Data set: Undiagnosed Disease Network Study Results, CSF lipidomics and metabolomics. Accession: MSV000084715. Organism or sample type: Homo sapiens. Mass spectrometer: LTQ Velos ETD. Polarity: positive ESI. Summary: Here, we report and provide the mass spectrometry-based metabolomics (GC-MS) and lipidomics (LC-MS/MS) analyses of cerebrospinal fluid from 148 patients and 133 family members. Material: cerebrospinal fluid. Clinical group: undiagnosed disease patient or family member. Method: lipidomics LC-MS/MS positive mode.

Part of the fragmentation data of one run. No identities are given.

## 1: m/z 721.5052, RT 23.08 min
295.0972: 11
373.2732: 11
475.3868: 10
479.2849: 10
481.2405: 11
535.1353: 10
591.3256: 19
595.2957: 10
601.2742: 12
603.2395: 10
607.3973: 78
636.1002: 22
647.5229: 13
661.3654: 90
663.4761: 14
685.5006: 30
686.4886: 37
687.2980: 11
694.3685: 12
702.5389: 36
703.4984: 100
704.4976: 40

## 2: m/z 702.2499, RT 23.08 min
147.0654: 24
149.0447: 77
151.0414: 31
207.0326: 22
209.0286: 25
221.0842: 100
222.0848: 42
223.0805: 88
224.0822: 16
225.0430: 58
226.0431: 26
227.0391: 45
239.0950: 36
240.0938: 14
241.0918: 30
281.0508: 24
282.0513: 24
283.0481: 47
295.1033: 17
297.1001: 28
299.0609: 14
301.0580: 29

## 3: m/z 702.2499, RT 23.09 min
208.9827: 7
221.0073: 28
222.0381: 19
222.9827: 23
224.0524: 7
225.0719: 7
294.9378: 18
296.0437: 20
297.0236: 45
298.0475: 14
299.0058: 9
369.0152: 13
370.0836: 14
371.0273: 49
371.9958: 19
373.0150: 24
445.1029: 9
446.0416: 6
447.1133: 8
642.6866: 8
683.6390: 25
684.9612: 100

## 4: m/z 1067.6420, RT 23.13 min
787.3297: 19
843.3938: 83
899.4568: 98
955.5189: 100
1011.5830: 17

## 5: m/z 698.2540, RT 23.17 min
147.0656: 17
149.0448: 46
167.0555: 5
207.0323: 23
209.0109: 4
221.0844: 100
225.0428: 59
239.0950: 28
281.0512: 46
295.1031: 24
299.0616: 27
355.0697: 7
369.1221: 9

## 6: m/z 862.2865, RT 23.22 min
207.0086: 7
222.9407: 4
236.9687: 100
311.0185: 15
354.9401: 9
371.0605: 6
385.0495: 5
428.9179: 4
445.0875: 6
459.0875: 5
502.8785: 4
528.3389: 4
607.1460: 5
801.6831: 5
802.5681: 7
809.6469: 9
810.6761: 4
819.9083: 4
835.5739: 16
836.5540: 7
843.7676: 6
844.6014: 6

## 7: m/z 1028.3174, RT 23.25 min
163.0603: 3
207.0684: 4
223.0640: 6
237.0793: 100
238.0796: 21
239.0756: 18
311.0976: 5

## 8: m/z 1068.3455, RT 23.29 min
955.4562: 6
956.4768: 18
1011.5646: 21
1012.5150: 100

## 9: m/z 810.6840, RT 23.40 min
628.5876: 4
629.6274: 19
630.5983: 32
647.6022: 9
648.6134: 9
750.5565: 59
751.5350: 41
792.5793: 100
793.1903: 4

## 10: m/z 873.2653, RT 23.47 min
309.2242: 25
589.4118: 11
595.3545: 36
710.5057: 18
711.6437: 14
741.5798: 15
785.5510: 12
798.7609: 24
799.7792: 12
809.7606: 11
812.7199: 54
813.6595: 100
814.7198: 33
825.9927: 14
826.6238: 29
827.6671: 11
830.6373: 16
836.8666: 26
837.7107: 14
854.6837: 100
855.6453: 98
856.6267: 18

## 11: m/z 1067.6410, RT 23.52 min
843.3946: 4
899.4570: 21
955.5189: 100
1011.5815: 12

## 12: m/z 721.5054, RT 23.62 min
123.0417: 100
181.0808: 63
192.8019: 57
251.9085: 51
297.1683: 59
299.0340: 48
328.9768: 59
507.0773: 56
548.5046: 55
661.4674: 62
667.4866: 78

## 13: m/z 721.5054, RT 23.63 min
423.1974: 11
443.1671: 12
475.2600: 12
531.3291: 13
575.3532: 11
589.3954: 15
591.3246: 26
617.5215: 14
636.2214: 21
660.7074: 23
661.4161: 95
663.4653: 13
673.3967: 11
675.4254: 20
676.5836: 13
685.4418: 23
686.5470: 16
694.5475: 23
702.8018: 29
703.5180: 100
704.5298: 46
712.9058: 11

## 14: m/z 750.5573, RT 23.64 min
428.0663: 16
451.3521: 12
466.3126: 15
494.3025: 19
620.3293: 12
626.5714: 87
663.3404: 58
665.4338: 27
669.3395: 20
676.3625: 12
687.5414: 32
689.4642: 22
690.5032: 57
692.4196: 25
714.4752: 16
715.5019: 57
720.6555: 13
721.5074: 13
723.6620: 15
731.7605: 23
732.6591: 100
733.6284: 55

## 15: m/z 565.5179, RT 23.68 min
123.0732: 5
137.0088: 5
151.0767: 4
165.0361: 3
179.1512: 2
221.1891: 3
225.1714: 9
235.2196: 3
239.2240: 17
253.2196: 15
281.3087: 8
283.1986: 2
299.3314: 3
309.3482: 7
477.4132: 2
505.2782: 5
506.8015: 2
519.5652: 2
546.7239: 3
547.4891: 13
548.3521: 8
565.5148: 100

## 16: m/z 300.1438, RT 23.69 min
78.9128: 7
98.0878: 12
112.0259: 7
125.1035: 15
153.1117: 11
166.1015: 8
166.9912: 5
177.8719: 7
179.1206: 10
181.1730: 7
192.0151: 13
226.1224: 15
240.9914: 18
241.9158: 7
245.0248: 11
255.2601: 4
264.1759: 7
265.1805: 31
272.2070: 5
278.1092: 8
282.3116: 81
283.1775: 100

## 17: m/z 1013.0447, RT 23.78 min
374.1213: 13
402.2114: 20
491.2237: 6
731.4152: 100
732.4542: 21
759.4825: 96
760.4274: 23
840.6492: 8
850.5637: 6
877.5019: 6
881.7375: 8
924.7463: 8
927.6622: 9
928.5970: 20
951.8636: 6
952.7329: 26
953.5269: 16
955.5991: 11
956.5051: 21
976.7833: 10
994.7828: 44
995.7546: 12

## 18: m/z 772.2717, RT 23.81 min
147.0656: 14
149.0447: 42
167.0555: 5
207.0322: 20
209.0117: 4
221.0843: 100
225.0428: 54
239.0950: 29
281.0510: 37
295.1029: 25
299.0614: 26
355.0697: 11
369.1216: 10

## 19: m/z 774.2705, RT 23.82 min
147.0653: 18
149.0447: 51
207.0319: 25
221.0841: 100
222.0849: 26
223.0803: 26
225.0425: 50
226.0433: 12
227.0390: 15
239.0948: 29
240.0954: 8
241.0915: 7
281.0507: 35
282.0512: 15
283.0482: 15
295.1031: 18
296.1032: 8
297.1006: 8
299.0612: 22
300.0620: 7
301.0583: 10
355.0686: 7

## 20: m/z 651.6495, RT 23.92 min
341.3344: 8
591.2405: 5
592.9506: 6
593.5582: 61
595.3274: 4
633.5498: 100
634.5779: 3

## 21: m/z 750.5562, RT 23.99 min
466.1768: 10
476.3417: 9
626.5338: 35
646.6761: 10
663.3448: 35
665.2177: 20
686.4346: 15
687.4317: 33
689.4679: 29
690.4774: 52
691.5469: 19
692.5593: 31
706.4692: 11
707.7013: 10
708.6850: 12
714.3489: 10
715.4953: 38
723.8502: 13
731.7957: 46
732.6083: 100
733.5995: 35
740.7969: 14

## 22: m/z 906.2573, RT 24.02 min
147.0655: 16
149.0448: 47
167.0555: 5
184.0732: 16
207.0322: 15
221.0842: 76
225.0428: 35
239.0949: 20
266.9987: 17
281.0511: 58
285.0095: 28
299.0614: 36
326.9654: 7
341.0174: 91
344.9764: 8
355.0697: 100
359.0283: 58
400.9842: 20
415.0367: 19
418.9947: 6
429.0882: 30
475.0034: 6

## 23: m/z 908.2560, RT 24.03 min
147.0654: 24
149.0448: 69
221.0842: 100
222.0850: 25
225.0427: 45
239.0950: 28
281.0508: 67
282.0517: 23
283.0487: 21
285.0096: 31
299.0614: 35
341.0173: 87
342.0180: 40
343.0153: 46
355.0696: 94
356.0700: 48
357.0672: 49
359.0283: 52
360.0289: 26
361.0257: 30
429.0883: 27
431.0873: 20

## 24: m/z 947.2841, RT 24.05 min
90.1041: 9
116.9630: 8
184.0733: 100
534.6423: 9
695.8419: 14
756.2075: 12
794.9362: 12
928.5880: 17

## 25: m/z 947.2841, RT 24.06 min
371.1383: 11
588.4124: 8
646.5225: 10
699.7328: 13
811.5188: 10
815.6761: 9
828.8781: 9
847.5750: 11
858.8686: 19
861.5555: 16
862.5381: 14
884.3553: 22
886.6255: 37
887.6677: 34
898.8024: 8
902.9761: 16
909.8724: 10
911.7178: 36
912.7120: 15
928.7137: 100
929.6617: 87
930.5991: 19

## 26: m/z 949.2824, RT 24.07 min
297.1436: 6
535.4162: 7
629.4202: 7
665.5800: 9
788.5273: 6
817.4421: 7
863.6788: 10
864.5646: 11
866.3412: 7
884.9540: 6
885.6951: 11
888.6767: 32
889.6200: 32
891.5853: 10
902.5131: 11
911.4719: 11
912.8570: 6
913.7300: 11
916.3363: 8
930.6931: 24
931.6443: 100
932.6074: 49

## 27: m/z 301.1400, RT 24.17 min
99.1115: 24
119.0396: 12
121.1181: 31
159.1903: 13
164.0273: 31
165.0916: 14
183.0467: 25
197.1311: 20
213.0389: 16
215.0680: 13
224.8189: 31
241.2611: 89
241.9742: 38
245.0635: 100
255.2934: 37
259.2876: 25
264.9822: 43
281.1639: 28
284.2039: 48
298.2154: 12

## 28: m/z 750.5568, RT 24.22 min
427.3342: 55
494.3440: 20
579.5599: 16
585.0939: 25
600.7819: 19
626.5508: 17
635.8770: 24
636.6334: 100
663.5810: 59
665.2892: 36
686.5667: 20
687.5364: 53
689.6492: 32
690.5457: 45
691.5272: 27
692.5925: 46
715.6620: 44
723.5814: 34
731.7874: 25
732.5207: 91
733.5502: 38
741.7119: 19

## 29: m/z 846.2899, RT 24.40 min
147.0654: 14
149.0447: 40
167.0553: 4
207.0321: 23
209.0115: 5
221.0842: 100
225.0426: 55
239.0948: 26
281.0508: 40
295.1028: 23
299.0613: 25
341.0165: 3
355.0695: 11
369.1213: 8

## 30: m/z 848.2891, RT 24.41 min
147.0655: 17
149.0447: 45
207.0321: 21
221.0842: 100
222.0846: 22
223.0804: 21
225.0426: 58
226.0430: 12
227.0389: 13
239.0948: 26
240.0949: 6
241.0915: 6
281.0508: 32
282.0511: 13
283.0478: 13
295.1027: 18
297.1003: 7
299.0614: 21
300.0613: 7
301.0593: 8
355.0692: 9
369.1208: 5

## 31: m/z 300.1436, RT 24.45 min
85.0258: 6
123.1020: 11
137.1632: 30
152.0784: 15
168.0206: 6
195.1037: 10
199.1420: 14
210.2580: 9
212.0810: 19
237.2133: 13
240.8739: 53
252.1913: 6
257.1225: 12
265.0317: 16
282.1637: 62
283.1459: 100

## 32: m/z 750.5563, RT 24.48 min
310.2228: 13
626.6169: 19
632.5557: 15
662.3760: 13
663.4012: 48
665.5428: 27
668.6475: 13
669.6136: 16
687.4594: 55
690.4587: 61
691.5871: 13
692.5430: 36
703.8304: 17
704.7757: 18
714.4070: 30
715.4872: 64
719.8934: 16
723.6151: 16
731.6625: 41
732.5130: 100
733.4747: 64
741.3146: 13

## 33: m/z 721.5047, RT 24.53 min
123.0414: 61
137.0580: 34
181.0850: 45
197.0795: 36
222.2366: 28
239.1271: 35
255.1185: 39
301.3725: 35
309.2789: 100
311.1765: 29
337.3070: 54
371.1642: 42
404.3180: 87
405.3274: 37
454.2193: 50
538.4965: 30
549.3080: 35
570.3008: 32
594.3726: 59
595.3243: 43
605.3750: 33
667.4866: 71

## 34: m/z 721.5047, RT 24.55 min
309.2944: 39
337.2180: 19
404.3264: 31
405.4910: 17
549.2227: 15
579.6595: 15
580.3708: 22
581.5132: 14
591.3788: 23
593.4360: 17
594.4527: 55
595.3758: 29
633.3302: 20
636.2931: 22
647.2560: 19
661.3494: 100
663.2914: 33
685.5603: 29
686.6127: 15
702.6746: 46
703.5341: 98
704.5503: 54

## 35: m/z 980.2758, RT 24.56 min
147.0652: 23
149.0447: 62
167.0548: 5
207.0321: 19
221.0842: 91
225.0426: 48
239.0950: 22
266.9986: 18
281.0509: 100
285.0096: 29
295.1045: 6
299.0615: 65
326.9666: 13
341.0172: 97
344.9767: 13
355.0692: 94
359.0279: 64
400.9830: 17
415.0362: 49
418.9919: 5
429.0893: 20
475.0036: 7

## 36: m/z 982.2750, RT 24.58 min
147.0656: 32
149.0448: 95
207.0327: 24
221.0843: 98
225.0419: 52
239.0948: 29
266.9997: 18
281.0506: 100
282.0538: 22
283.0492: 26
285.0103: 27
299.0606: 70
341.0168: 76
342.0182: 32
343.0164: 33
355.0712: 59
356.0722: 25
357.0667: 31
359.0279: 54
361.0266: 25
415.0366: 30
416.0381: 21

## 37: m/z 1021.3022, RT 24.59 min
388.1849: 26
481.2849: 25
645.7248: 25
779.3182: 25
863.2909: 23
891.5790: 28
932.8188: 20
936.4935: 57
945.4708: 20
958.6083: 31
960.0228: 41
960.9840: 30
961.7530: 44
974.9901: 27
983.5908: 26
984.4836: 20
985.4184: 89
986.2483: 27
991.6686: 36
1002.8193: 87
1003.7700: 100
1004.7502: 26

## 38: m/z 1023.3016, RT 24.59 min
692.5710: 18
731.5356: 16
858.0522: 22
865.7137: 15
918.9124: 14
919.8448: 16
937.6606: 18
949.9888: 20
959.0239: 14
961.8770: 44
963.2287: 51
963.9025: 29
964.7501: 46
965.9730: 38
976.9270: 33
979.8440: 24
983.7333: 22
987.7330: 34
988.8417: 15
994.8667: 17
1004.9171: 66
1005.8756: 100

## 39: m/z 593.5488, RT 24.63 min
123.0574: 3
137.0939: 4
151.1039: 2
179.1902: 2
235.1947: 4
249.2732: 4
253.2390: 19
267.2250: 17
309.3586: 17
310.3716: 4
323.3465: 2
325.3674: 1
327.3141: 5
508.0430: 2
519.2874: 2
533.2368: 4
535.3436: 2
557.4665: 2
575.4584: 12
576.3784: 2
585.0021: 14
593.5403: 100

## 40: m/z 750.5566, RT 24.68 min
108.0522: 28
116.9761: 33
187.9775: 32
195.1179: 36
215.8577: 30
215.8773: 28
514.1550: 40
555.6511: 35
608.7569: 35
651.9340: 32
669.4879: 100
704.9551: 29
736.7469: 35

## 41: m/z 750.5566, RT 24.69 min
301.3212: 2
390.1789: 4
570.3689: 3
629.4304: 2
646.5562: 2
662.4915: 2
663.4683: 8
665.2842: 10
676.3463: 4
687.5242: 12
690.4938: 10
691.8261: 3
692.6072: 10
693.4807: 3
704.5917: 3
708.4877: 2
714.5404: 3
715.5978: 12
732.4230: 31
733.5436: 13
741.3177: 3
750.5511: 100

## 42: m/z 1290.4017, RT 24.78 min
309.2705: 50
926.7610: 37
937.9558: 41
1060.1232: 68
1154.0531: 91
1186.9242: 60
1188.4274: 37
1202.8568: 52
1204.8232: 90
1205.7109: 81
1216.1995: 68
1228.4661: 61
1229.6595: 65
1238.9727: 99
1239.9440: 100
1240.8213: 45
1243.9022: 54
1244.9779: 75
1251.7792: 38
1254.6628: 42
1260.2720: 39
1271.9700: 60

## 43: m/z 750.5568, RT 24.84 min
390.3008: 15
479.4694: 14
620.3973: 15
629.1733: 19
663.3428: 58
665.4413: 38
666.1866: 18
678.6080: 18
687.4824: 29
689.5121: 27
690.5493: 48
691.3087: 20
692.5362: 30
703.6146: 12
704.4167: 25
707.2941: 13
714.3130: 42
715.5513: 80
723.4432: 20
731.9658: 50
732.6458: 72
733.5323: 100

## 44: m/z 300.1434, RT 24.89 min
83.9661: 9
93.1149: 14
137.0242: 5
155.9717: 6
159.0047: 6
168.0707: 7
180.1048: 5
182.1354: 6
200.1358: 6
205.0789: 16
207.2608: 13
240.0992: 30
241.2323: 9
242.3078: 6
245.1066: 25
254.1376: 8
257.0977: 19
258.1132: 8
260.9008: 12
265.2447: 10
282.2048: 100
283.1479: 85

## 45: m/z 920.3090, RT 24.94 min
146.9819: 3
147.0656: 16
149.0448: 49
167.0555: 5
207.0323: 25
209.0116: 6
221.0843: 100
225.0428: 64
239.0950: 27
281.0512: 45
285.0089: 4
295.1030: 19
299.0615: 27
341.0173: 4
355.0700: 11
369.1209: 6

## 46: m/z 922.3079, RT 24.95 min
147.0654: 16
149.0447: 47
207.0320: 23
209.0114: 7
221.0842: 100
222.0846: 19
223.0800: 16
225.0428: 58
226.0433: 14
227.0385: 13
239.0947: 26
240.0950: 6
241.0916: 6
281.0509: 36
282.0509: 13
283.0478: 9
295.1032: 15
299.0617: 19
300.0611: 6
301.0580: 8
355.0697: 8
369.1212: 6

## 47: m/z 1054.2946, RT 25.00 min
147.0655: 19
149.0447: 63
167.0553: 6
207.0321: 22
209.0113: 6
221.0843: 93
225.0429: 49
239.0950: 24
266.9988: 20
281.0510: 87
285.0097: 31
299.0615: 61
326.9655: 14
341.0175: 72
344.9762: 19
355.0698: 100
359.0285: 45
400.9840: 20
415.0365: 36
418.9931: 4
429.0881: 12
475.0042: 7

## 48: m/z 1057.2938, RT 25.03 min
266.9885: 15
267.9986: 11
281.0809: 43
282.0653: 30
283.0401: 30
299.0222: 12
326.9633: 15
341.0306: 23
342.9510: 13
355.0353: 100
356.0113: 100
357.0162: 54
358.0934: 24
429.0743: 41
430.1135: 27
431.1014: 33
432.0828: 29
503.0029: 17
504.1780: 30
505.0869: 28
506.1683: 14
1040.0482: 11

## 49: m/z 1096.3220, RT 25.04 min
764.7222: 10
789.6056: 10
797.6999: 9
818.1421: 12
855.8596: 11
947.8421: 9
975.7708: 15
978.1840: 12
996.1612: 11
1008.9195: 8
1021.0481: 9
1035.7832: 42
1036.9458: 11
1037.8241: 15
1038.9761: 31
1047.6207: 13
1051.7916: 16
1054.5507: 10
1061.3932: 14
1075.6976: 15
1078.3766: 100
1079.1877: 13

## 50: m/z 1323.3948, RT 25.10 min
134.9243: 3
146.8735: 3
162.8464: 4
163.0612: 5
189.9096: 3
223.0636: 12
237.0793: 100
238.0797: 19
239.0759: 8
249.1062: 4
281.7946: 3
311.0945: 6
469.6972: 4
478.9331: 4
506.9254: 4
627.3376: 3
679.7294: 4
682.8925: 4

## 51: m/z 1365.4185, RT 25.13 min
673.7615: 11
865.7251: 12
1068.0126: 15
1091.1986: 12
1104.0325: 21
1121.7665: 12
1169.9324: 18
1174.1134: 12
1184.6562: 14
1188.2817: 12
1204.0166: 12
1236.2042: 10
1281.0356: 20
1291.6849: 16
1301.7832: 10
1304.0302: 16
1305.0507: 60
1307.5914: 14
1308.3633: 12
1333.1239: 15
1347.1074: 100
1348.1139: 19

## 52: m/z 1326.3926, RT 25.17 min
1055.1862: 7
1276.3214: 18
1277.2205: 100

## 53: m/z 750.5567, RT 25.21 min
364.3228: 29
365.2404: 25
386.2698: 10
387.3328: 16
390.2684: 61
491.3058: 8
607.4131: 7
662.6279: 10
663.6409: 23
665.2719: 20
687.6395: 16
689.6460: 14
690.5165: 34
691.6406: 8
692.3643: 20
693.2477: 11
714.5873: 14
715.5973: 64
718.5357: 11
731.6165: 23
732.5660: 100
733.5093: 46

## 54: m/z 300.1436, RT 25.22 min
75.0254: 41
114.1057: 5
125.0908: 11
130.0377: 92
137.0719: 11
139.0939: 8
209.0273: 5
237.2617: 26
240.1570: 47
245.1182: 84
254.0919: 52
258.2413: 11
264.3174: 8
282.2755: 93
283.2207: 100

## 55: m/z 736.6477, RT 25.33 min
263.1696: 4
437.2969: 14
439.3257: 66
463.3026: 25
465.3305: 6
491.3473: 13
519.4067: 100
521.3574: 12
547.4265: 15
549.4173: 6
575.4470: 20
603.4530: 4
701.4573: 26
718.7248: 6
719.5268: 22

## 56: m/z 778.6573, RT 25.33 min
150.0894: 10
209.0107: 23
221.0478: 85
225.0063: 25
227.0250: 10
237.0429: 100
239.0593: 65
253.0374: 48
255.0547: 12
260.7903: 12
271.0486: 23
328.8955: 10
351.7027: 9
411.7291: 10
470.8923: 8
473.3315: 11
554.3516: 9

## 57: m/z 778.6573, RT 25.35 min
731.6825: 5
743.5539: 100
760.8519: 12
761.6332: 20

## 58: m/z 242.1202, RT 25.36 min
85.9289: 5
97.9613: 16
142.0262: 17
148.9211: 7
150.1402: 5
164.1105: 5
168.9954: 33
182.0652: 95
183.0112: 10
184.1513: 23
185.0315: 9
195.0746: 7
196.1796: 5
197.2245: 8
198.1487: 11
200.0886: 31
206.1724: 10
208.1279: 5
223.2001: 11
224.1075: 100
225.1092: 41
225.9395: 5

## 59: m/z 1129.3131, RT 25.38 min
147.0654: 24
149.0447: 89
207.0322: 23
221.0840: 100
222.0838: 25
225.0427: 56
239.0949: 24
266.9985: 22
281.0509: 90
282.0510: 24
283.0473: 16
285.0094: 40
299.0613: 51
341.0170: 71
342.0169: 29
343.0158: 20
355.0695: 89
356.0700: 31
357.0689: 24
359.0274: 44
400.9863: 17
415.0367: 23

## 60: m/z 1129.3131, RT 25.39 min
147.0654: 24
149.0447: 74
207.0319: 24
221.0841: 100
222.0846: 20
225.0428: 66
239.0945: 27
266.9990: 25
281.0507: 93
282.0516: 27
285.0089: 37
299.0616: 60
300.0628: 17
341.0173: 85
342.0179: 35
344.9745: 15
355.0699: 86
356.0703: 30
359.0278: 52
360.0290: 22
400.9840: 26
415.0364: 20

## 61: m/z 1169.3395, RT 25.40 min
591.3449: 25
836.6308: 100
840.4474: 40
858.6971: 41
879.9484: 53
939.7120: 46
977.9732: 36
996.1252: 20
998.0381: 35
1027.6287: 33
1041.6897: 31
1078.8685: 38
1085.2765: 20
1108.1289: 34
1109.8583: 58
1116.5239: 30
1122.0547: 69
1123.7877: 21
1146.7823: 26
1151.8226: 71
1152.7869: 28
1153.4465: 33

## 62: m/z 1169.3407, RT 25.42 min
337.2476: 47
503.8240: 34
553.1858: 35
603.6942: 44
779.7109: 30
820.6139: 34
840.9714: 45
856.3718: 43
997.0173: 49
1078.8176: 28
1086.0366: 29
1107.9076: 32
1108.8113: 67
1109.7780: 82
1112.0833: 37
1113.8324: 37
1115.7236: 65
1127.1530: 34
1132.8811: 38
1150.7145: 68
1151.8430: 56
1152.8746: 100

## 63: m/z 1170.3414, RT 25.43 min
332.3402: 7
521.2606: 16
737.7371: 39
757.9131: 15
824.6030: 16
871.6642: 7
919.8041: 100
920.7601: 25
993.8718: 12
998.1735: 40
1022.8983: 7
1042.0975: 43
1053.9856: 54
1084.2981: 17
1097.9371: 16
1117.1238: 24
1128.8138: 30
1136.0176: 13
1141.8450: 27
1149.2292: 42
1154.0906: 55
1155.1133: 33
